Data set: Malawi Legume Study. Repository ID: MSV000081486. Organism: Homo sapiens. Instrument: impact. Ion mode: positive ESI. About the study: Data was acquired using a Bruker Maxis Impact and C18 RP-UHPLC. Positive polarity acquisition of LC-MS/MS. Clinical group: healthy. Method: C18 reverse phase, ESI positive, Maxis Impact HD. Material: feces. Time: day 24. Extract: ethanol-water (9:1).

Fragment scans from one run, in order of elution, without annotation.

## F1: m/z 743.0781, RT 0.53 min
122.063; 11
192.100; 7
273.026; 8
304.974; 14
311.949; 9
352.828; 5
372.180; 5
450.900; 7
452.771; 5
453.986; 6
473.951; 8
491.956; 8
493.385; 8
523.384; 8
541.209; 11
548.038; 6
561.972; 13
566.134; 10
580.000; 14
599.274; 15
608.928; 5
622.009; 6
623.204; 7
629.016; 7
644.013; 100
645.008; 41
647.010; 11
656.343; 7
659.390; 7
664.026; 10
687.582; 10
705.977; 6
730.569; 7

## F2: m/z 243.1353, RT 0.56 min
115.012; 4
121.070; 4
123.123; 5
126.095; 4
131.054; 7
135.098; 6
137.068; 6
138.986; 5
141.071; 11
144.011; 5
151.128; 17
152.132; 7
153.057; 10
153.956; 5
155.084; 5
170.078; 5
177.988; 4
183.914; 6
184.022; 5
196.057; 6
197.131; 58
198.135; 4
199.145; 5
201.028; 8
207.967; 6
212.105; 6
214.044; 4
217.986; 4
221.058; 5
222.961; 4
224.032; 4
225.076; 5
230.904; 5
233.925; 6
235.051; 4
243.137; 100

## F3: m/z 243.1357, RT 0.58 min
112.089; 5
114.880; 8
115.085; 7
123.047; 5
141.069; 10
149.075; 8
151.126; 23
159.072; 6
161.085; 6
162.017; 9
174.891; 6
183.074; 8
197.132; 50
198.130; 15
202.036; 4
207.096; 7
209.120; 6
213.963; 4
219.004; 5
220.053; 8
224.081; 7
225.126; 4
227.138; 6
229.158; 5
243.138; 100

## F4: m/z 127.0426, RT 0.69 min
84.965; 28
86.021; 9
99.005; 5
102.976; 7
113.971; 6
117.019; 5
127.043; 100

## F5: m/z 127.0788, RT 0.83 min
80.997; 19
84.950; 13
84.967; 100
102.974; 26
108.051; 13
109.035; 16
109.070; 15
114.975; 12
127.079; 74

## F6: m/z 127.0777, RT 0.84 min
81.075; 26
84.968; 63
99.003; 26
102.976; 100
109.038; 35
109.071; 56
116.972; 21
120.985; 38
127.079; 21

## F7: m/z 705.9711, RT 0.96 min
246.905; 6
292.922; 6
307.963; 7
323.922; 9
329.004; 7
350.333; 7
398.922; 6
483.226; 6
484.773; 6
490.100; 6
510.330; 7
526.694; 7
528.341; 8
562.005; 7
582.835; 5
602.020; 12
622.053; 5
641.168; 7
644.013; 100
644.743; 7
645.009; 20
646.029; 9
684.975; 9
685.963; 6
690.051; 5
705.981; 17

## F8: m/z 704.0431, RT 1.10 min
208.963; 4
255.999; 7
258.917; 5
331.219; 4
355.099; 8
364.076; 5
392.897; 6
395.858; 4
425.098; 5
444.724; 4
450.921; 6
451.162; 4
487.184; 7
490.949; 5
540.020; 5
548.952; 4
569.041; 6
582.887; 4
589.207; 7
602.033; 10
604.854; 5
627.998; 6
632.737; 6
639.107; 5
643.799; 4
643.941; 7
644.009; 100
644.149; 7
644.817; 4
644.946; 4
645.009; 21
654.308; 5
654.954; 4
659.899; 4
685.962; 5
700.027; 6

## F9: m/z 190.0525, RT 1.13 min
97.067; 4
114.114; 9
118.050; 6
128.054; 11
129.054; 4
141.060; 4
146.065; 5
152.953; 6
167.962; 7
167.983; 4
179.032; 4
180.037; 7
187.041; 11
190.054; 100

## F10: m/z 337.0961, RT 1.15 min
168.018; 46
170.002; 33
180.973; 51
204.073; 32
217.093; 39
239.013; 28
244.081; 39
279.871; 35
283.296; 42
294.972; 60
302.964; 47
314.953; 28
319.184; 32
328.924; 47
331.152; 32
331.218; 100
332.221; 32

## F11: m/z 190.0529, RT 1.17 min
102.972; 4
128.055; 4
143.976; 4
144.056; 7
167.982; 16
171.088; 4
172.041; 4
176.035; 11
178.091; 9
190.054; 100

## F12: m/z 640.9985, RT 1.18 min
131.118; 26
191.050; 20
277.023; 26
292.019; 24
298.913; 35
329.956; 25
334.900; 30
348.949; 43
373.083; 20
374.674; 29
378.985; 23
410.036; 30
421.912; 30
440.366; 39
444.926; 25
455.998; 23
457.864; 30
482.858; 21
487.546; 25
489.292; 21
510.509; 26
533.801; 21
549.116; 23
551.794; 50
572.571; 19
576.343; 39
582.007; 54
591.824; 20
598.534; 23
601.930; 19
601.985; 23
602.033; 38
621.918; 40
621.960; 20
622.052; 20
641.004; 100

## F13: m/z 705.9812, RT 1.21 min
164.996; 5
168.000; 4
186.962; 4
247.995; 4
318.917; 5
330.907; 4
377.031; 4
384.862; 3
393.411; 4
433.985; 6
466.394; 5
467.190; 4
471.100; 4
471.910; 5
473.006; 4
487.472; 4
507.981; 7
548.874; 4
580.001; 5
582.006; 4
583.029; 4
585.452; 6
585.851; 5
592.079; 5
602.038; 5
603.302; 7
622.019; 6
626.456; 4
627.714; 4
633.405; 4
644.012; 100
645.013; 31
651.098; 4
662.041; 5
686.999; 6
705.984; 26

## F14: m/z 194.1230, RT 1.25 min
99.053; 7
99.121; 9
107.965; 5
121.071; 7
135.048; 14
143.043; 10
154.927; 7
171.053; 10
171.963; 7
179.109; 8
184.031; 11
189.122; 9
194.120; 100

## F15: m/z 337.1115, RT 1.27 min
180.995; 4
191.102; 5
236.994; 4
239.023; 6
243.010; 4
256.894; 5
279.157; 4
291.905; 5
313.080; 6
327.088; 5
329.191; 4
331.177; 4
331.214; 10
332.921; 4
337.107; 100

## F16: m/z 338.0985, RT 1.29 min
115.966; 67
155.062; 51
158.943; 47
172.929; 37
177.011; 44
180.959; 40
206.030; 100
218.908; 54
230.104; 72
232.921; 44
263.959; 58
267.945; 93
270.047; 56
272.918; 54
290.972; 60
292.994; 70
303.983; 44
305.971; 37
308.992; 63
311.978; 56
314.195; 42
315.885; 58
330.920; 37
331.220; 74
336.188; 42

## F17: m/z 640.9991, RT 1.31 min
232.991; 47
241.945; 58
321.992; 45
326.001; 53
331.951; 66
343.174; 53
358.739; 79
362.231; 53
376.966; 53
380.043; 89
385.894; 47
392.869; 42
398.802; 58
418.097; 45
424.794; 47
430.036; 55
452.218; 50
457.995; 84
463.783; 79
465.082; 63
517.013; 50
521.989; 68
546.804; 82
594.616; 45
602.009; 97
626.257; 42
640.998; 100

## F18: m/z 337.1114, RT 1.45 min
86.101; 53
157.065; 69
158.989; 50
160.998; 89
196.041; 78
203.021; 56
222.087; 50
233.024; 61
238.038; 53
246.028; 50
247.132; 53
253.979; 44
254.995; 72
257.843; 72
258.015; 100
280.924; 89
293.061; 67
296.057; 56
297.063; 50
306.994; 56
315.082; 72

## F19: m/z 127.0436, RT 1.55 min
81.038; 5
84.085; 5
84.965; 80
86.958; 6
100.977; 4
102.973; 13
108.049; 5
109.028; 6
110.052; 6
120.983; 11
127.044; 100

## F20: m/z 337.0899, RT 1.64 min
137.065; 55
178.928; 43
196.228; 88
197.064; 38
200.992; 67
210.903; 100
248.857; 38
274.059; 50
280.091; 40
291.121; 57
313.207; 50
319.262; 64
321.212; 59
326.918; 45
329.155; 71
331.176; 48
331.224; 88
335.214; 59

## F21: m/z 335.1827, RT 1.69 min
142.080; 33
146.109; 21
178.040; 24
180.099; 39
191.016; 44
197.131; 34
201.014; 26
230.158; 22
232.049; 33
235.153; 55
244.954; 20
245.035; 29
255.068; 30
258.029; 37
271.163; 41
274.996; 33
289.148; 24
313.203; 49
317.182; 40
330.914; 21
333.005; 28
335.178; 100

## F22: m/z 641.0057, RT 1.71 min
247.931; 58
272.991; 62
290.013; 65
324.081; 47
332.015; 45
332.933; 47
341.913; 73
345.296; 77
348.886; 55
351.852; 77
351.961; 60
357.961; 52
372.966; 52
382.774; 58
391.972; 60
394.152; 52
403.137; 60
411.383; 60
432.851; 45
457.027; 70
462.838; 60
463.450; 52
469.764; 62
482.911; 65
484.450; 58
515.082; 45
515.167; 50
518.000; 50
552.954; 60
554.876; 87
563.352; 77
579.046; 52
582.016; 50
584.352; 47
602.024; 100
603.965; 52

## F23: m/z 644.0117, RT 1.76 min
140.814; 2
200.910; 2
205.968; 3
222.990; 2
272.063; 2
281.781; 3
315.910; 2
329.966; 2
334.994; 3
355.127; 2
371.960; 2
391.218; 3
410.942; 2
416.455; 2
478.475; 2
489.969; 2
494.042; 2
531.522; 2
567.106; 2
579.969; 2
582.464; 3
583.436; 2
587.344; 4
590.482; 2
594.852; 3
601.981; 2
608.195; 2
617.984; 3
622.033; 2
623.054; 2
628.285; 2
639.978; 3
641.003; 16
641.488; 3
642.017; 3
644.015; 100

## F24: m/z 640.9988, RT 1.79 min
187.031; 38
212.911; 32
212.987; 34
270.933; 36
274.929; 57
304.952; 89
308.915; 34
310.922; 42
323.072; 49
328.935; 57
364.933; 45
400.001; 57
402.007; 43
457.700; 34
459.968; 34
465.953; 42
466.885; 40
477.975; 40
479.170; 34
480.203; 38
480.837; 38
482.550; 36
494.273; 42
515.700; 34
533.587; 34
545.148; 49
552.594; 55
562.005; 40
568.957; 34
581.546; 91
582.000; 36
602.020; 43
602.363; 38
603.019; 36
615.141; 38
640.999; 100

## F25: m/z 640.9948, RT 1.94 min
191.992; 35
194.056; 34
207.016; 35
258.143; 24
288.938; 31
313.208; 24
326.050; 37
326.379; 35
339.766; 31
348.941; 34
363.142; 24
400.099; 49
416.963; 28
439.012; 29
445.187; 26
448.081; 37
459.970; 40
487.543; 41
496.965; 24
497.989; 26
522.855; 35
554.801; 24
557.381; 29
561.996; 26
574.026; 25
575.281; 49
575.787; 62
599.989; 25
601.983; 29
602.029; 100
609.311; 24
622.036; 28
637.973; 37
640.993; 79

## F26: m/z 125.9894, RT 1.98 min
84.964; 100
84.996; 8
102.973; 32
109.030; 12
120.985; 9
125.991; 6

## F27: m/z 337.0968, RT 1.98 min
140.072; 48
143.945; 33
195.080; 23
197.086; 26
215.070; 31
219.059; 24
220.088; 36
220.154; 19
235.963; 20
266.723; 39
281.118; 49
286.932; 30
308.149; 37
313.211; 20
318.190; 24
319.066; 29
320.673; 31
331.218; 100
335.028; 36
335.180; 22

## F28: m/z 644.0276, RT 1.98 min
204.983; 31
232.921; 48
241.909; 34
269.939; 42
299.936; 48
310.017; 28
377.217; 28
421.017; 34
423.212; 48
424.985; 33
450.028; 30
455.981; 28
468.428; 37
478.858; 42
486.472; 36
493.450; 30
496.465; 60
501.134; 33
515.344; 27
520.007; 52
539.968; 33
540.002; 33
542.943; 28
552.000; 42
556.350; 40
563.443; 40
590.343; 36
602.032; 100
603.214; 36
604.056; 39
612.488; 42
614.103; 28
622.034; 64
639.639; 42
641.006; 67
642.022; 34

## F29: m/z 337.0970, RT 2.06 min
81.076; 81
87.060; 50
121.997; 86
123.117; 44
137.133; 67
148.963; 50
163.038; 100
168.083; 61
195.076; 50
203.003; 69
205.042; 44
210.111; 78
213.064; 64
235.159; 67
244.117; 83
248.852; 72
250.831; 58
261.992; 94
262.967; 58
263.911; 53
291.029; 81
294.919; 56
300.053; 53
303.057; 94
311.187; 83
314.036; 47
314.212; 56
318.058; 75
320.057; 47
323.965; 50
335.188; 78

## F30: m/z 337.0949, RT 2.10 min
155.018; 52
158.933; 53
172.957; 44
209.013; 27
219.023; 28
230.071; 44
233.908; 59
278.101; 48
290.961; 28
292.078; 31
311.182; 34
313.211; 27
321.915; 27
331.034; 36
331.218; 100
335.254; 37

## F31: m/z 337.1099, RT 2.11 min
84.087; 46
86.098; 43
89.077; 52
175.080; 23
191.135; 48
192.064; 29
195.145; 46
203.071; 30
236.105; 33
246.112; 41
247.142; 30
249.073; 28
265.049; 36
267.053; 42
282.960; 46
295.911; 26
304.956; 25
314.201; 32
319.672; 49
327.679; 41
331.219; 100
335.090; 51
335.158; 33

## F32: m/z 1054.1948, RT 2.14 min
344.971; 7
356.816; 7
432.202; 8
433.138; 9
433.182; 100
434.175; 12
459.914; 7
459.947; 7
526.388; 10
563.928; 8
587.496; 7
594.969; 10
603.385; 12
610.448; 9
613.538; 7
622.039; 18
644.004; 26
656.782; 10
681.327; 8
681.479; 10
684.397; 7
699.592; 8
714.416; 7
718.678; 7
740.059; 7
740.302; 10
775.166; 7
780.504; 7
785.906; 11
797.447; 7
814.693; 8
827.171; 8
841.935; 8
846.898; 8
973.130; 10
986.872; 13

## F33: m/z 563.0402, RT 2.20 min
149.032; 4
156.018; 11
189.022; 4
192.911; 4
195.117; 3
213.158; 4
217.081; 4
223.034; 4
260.051; 5
270.992; 4
271.023; 5
274.031; 4
279.100; 5
292.006; 4
293.015; 100
294.018; 18
294.051; 4
295.121; 4
296.016; 4
300.905; 4
311.024; 7
325.120; 4
334.027; 6
337.064; 4
374.149; 5
375.922; 5
409.161; 4
425.027; 4
444.095; 5
487.516; 4
496.165; 5
501.168; 6
503.085; 5
525.085; 4
537.970; 5
542.170; 5

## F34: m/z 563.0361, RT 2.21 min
108.051; 2
156.013; 7
161.985; 2
179.046; 3
196.102; 3
199.959; 2
234.126; 2
250.005; 5
257.042; 3
266.848; 3
270.948; 2
271.046; 3
284.156; 3
292.923; 3
292.963; 5
293.015; 100
294.021; 7
294.070; 3
295.013; 14
295.132; 2
305.054; 3
311.030; 12
313.024; 2
339.995; 3
341.073; 2
345.023; 2
345.998; 3
362.998; 3
389.949; 2
408.075; 2
430.139; 4
443.363; 2
483.540; 3
513.741; 3
520.951; 3
539.991; 4

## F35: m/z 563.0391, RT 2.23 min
124.027; 2
156.019; 2
213.054; 2
230.038; 3
245.925; 2
269.806; 3
271.032; 7
290.951; 3
292.824; 3
292.966; 4
293.016; 100
294.020; 21
295.012; 12
304.912; 3
311.024; 13
315.005; 3
326.998; 2
334.040; 3
345.973; 3
363.012; 3
414.721; 2
420.422; 4
422.112; 2
425.027; 2
495.036; 2
516.026; 2
516.192; 3
517.047; 2
526.078; 2
533.778; 3
535.457; 2
539.103; 3

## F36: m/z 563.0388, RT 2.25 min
110.077; 5
156.016; 7
159.091; 5
233.068; 4
254.038; 5
271.032; 12
282.003; 8
288.078; 6
292.118; 6
292.968; 8
293.017; 100
294.011; 13
295.107; 7
296.085; 12
311.024; 14
311.379; 8
317.100; 5
328.004; 6
336.111; 6
352.219; 5
363.008; 6
366.788; 5
373.091; 6
385.147; 5
399.041; 5
406.341; 6
431.256; 8
444.992; 9
453.021; 6
465.389; 7
477.478; 9
489.863; 5
519.272; 5
531.205; 5
531.340; 6
558.010; 5

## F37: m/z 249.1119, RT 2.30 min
115.849; 5
119.055; 4
129.140; 8
152.990; 5
158.992; 6
204.228; 5
207.081; 7
209.089; 11
210.993; 8
229.211; 17
231.051; 6
231.104; 14
233.116; 7
236.174; 4
249.114; 100

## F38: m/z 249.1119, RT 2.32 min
102.059; 7
107.090; 8
112.120; 4
113.075; 4
117.079; 6
129.144; 7
137.064; 6
145.038; 5
146.066; 6
155.117; 10
166.083; 8
212.187; 6
213.114; 4
225.072; 10
225.094; 16
226.090; 9
229.208; 4
230.211; 7
249.113; 100

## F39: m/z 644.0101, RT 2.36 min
98.103; 5
138.063; 5
205.028; 11
222.028; 5
241.038; 4
290.985; 4
351.962; 4
380.988; 4
387.214; 7
408.850; 4
410.037; 5
437.026; 5
440.707; 6
478.041; 4
478.092; 6
484.947; 4
494.948; 6
496.296; 5
499.111; 4
511.090; 6
512.154; 6
515.930; 5
525.008; 4
532.178; 5
533.504; 5
551.280; 5
558.239; 6
573.027; 5
573.094; 5
586.559; 5
602.034; 11
603.345; 7
608.265; 4
641.220; 5
641.501; 9
644.011; 100

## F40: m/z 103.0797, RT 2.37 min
75.048; 5
85.053; 6
85.071; 5
87.047; 12
88.027; 7
101.067; 8
103.080; 100
